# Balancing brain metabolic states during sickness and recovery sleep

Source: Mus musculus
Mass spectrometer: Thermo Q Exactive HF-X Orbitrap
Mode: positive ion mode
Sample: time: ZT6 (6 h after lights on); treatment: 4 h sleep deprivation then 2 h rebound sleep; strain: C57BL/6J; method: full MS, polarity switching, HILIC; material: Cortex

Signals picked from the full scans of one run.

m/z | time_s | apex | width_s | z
108.0113 | 512 | 5.5e6 | 11 | -
446.1586 | 512 | 4.6e6 | 12 | -
393.0770 | 512 | 3.7e6 | 9 | -
518.0916 | 512 | 3.0e6 | 9 | -
233.1131 | 512 | 2.0e6 | 11 | -
258.1713 | 512 | 1.8e6 | 9 | -
98.9841 | 513 | 3.7e6 | 8 | -
259.3193 | 513 | 3.5e6 | 8 | -
256.9086 | 513 | 3.1e6 | 8 | -
262.6045 | 513 | 2.6e6 | 9 | -
252.0359 | 513 | 1.7e6 | 10 | -
634.5926 | 513 | 1.3e6 | 10 | -
126.4342 | 513 | 1.1e6 | 6 | -
813.6007 | 513 | 9.8e5 | 12 | 1
125.6114 | 513 | 8.3e5 | 8 | -
508.1388 | 513 | 5.2e5 | 6 | -
361.0869 | 514 | 4.3e6 | 10 | -
86.0963 | 514 | 2.4e6 | 7 | -
876.1082 | 514 | 2.3e6 | 13 | -
174.0872 | 514 | 2.1e6 | 11 | -
71.0725 | 514 | 1.2e6 | 3 | -
132.0648 | 515 | 4.8e6 | 7 | -
283.1094 | 515 | 3.9e6 | 9 | -
261.6045 | 515 | 3.4e6 | 7 | -
127.0189 | 515 | 3.1e6 | 12 | -
126.0094 | 515 | 2.8e6 | 10 | -
751.0939 | 515 | 2.5e6 | 14 | 1
86.0600 | 515 | 1.5e6 | 9 | -
240.0994 | 515 | 1.4e6 | 11 | -
445.1624 | 515 | 1.1e6 | 10 | -
251.0684 | 515 | 8.3e5 | 9 | -
878.1042 | 515 | 5.4e5 | 11 | -
80.9637 | 515 | 5.0e5 | 11 | -
65.0274 | 515 | 4.7e5 | 8 | -
258.1223 | 516 | 5.1e6 | 9 | -
105.1103 | 516 | 3.4e6 | 9 | -
336.0868 | 516 | 3.0e6 | 13 | -
127.0280 | 516 | 9.0e5 | 6 | -
104.0983 | 516 | 6.9e5 | 7 | -
126.0184 | 517 | 3.8e6 | 14 | -
